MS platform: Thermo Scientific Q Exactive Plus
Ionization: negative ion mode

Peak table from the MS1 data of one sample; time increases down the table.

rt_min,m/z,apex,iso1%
18.23,102.9488,1.7e5,-
18.23,264.9086,1.1e5,-
18.25,117.9288,3.8e5,-
18.25,185.9499,1.1e5,-
18.25,336.8589,9.3e4,-
18.29,178.9781,3.6e5,5
18.30,146.9660,6.7e5,-
18.36,146.9661,7.3e5,-
18.40,89.0245,6.2e5,-
18.44,146.9661,8.8e5,-
18.52,146.9661,8.4e5,-
18.61,146.9661,8.0e5,-
18.62,89.0245,6.4e5,-
18.68,111.0201,1.1e5,-
18.70,89.0245,6.6e5,-
18.72,112.9857,1.0e6,-
18.73,146.9661,7.2e5,-
18.81,89.0245,6.7e5,-
18.82,101.0245,2.0e5,-
18.89,146.9661,6.2e5,-
18.89,91.0037,1.3e5,-
18.98,89.0245,7.2e5,-
18.98,101.0245,2.2e5,-
19.03,241.8239,1.1e5,-
19.06,89.0245,6.6e5,-
19.08,146.9661,5.2e5,-
19.09,101.0245,2.1e5,-
19.12,89.0245,6.9e5,-
19.15,146.9662,4.7e5,-
19.26,96.9602,3.0e5,-
19.31,88.9881,1.6e5,-
19.39,146.9661,3.6e5,-
19.41,146.9661,3.8e5,-
19.42,96.9697,2.2e5,-
19.57,146.9661,3.2e5,-
19.58,89.0245,7.0e5,-
19.62,112.9857,5.6e5,-
19.62,146.9661,2.9e5,-
19.65,146.9661,3.0e5,-
19.68,112.9857,5.7e5,-
19.69,88.9881,3.4e5,-
19.76,88.9881,3.6e5,-
19.84,89.0245,7.2e5,-
19.84,88.9881,3.8e5,-
19.86,89.0246,6.6e5,-
19.90,88.9881,4.4e5,-
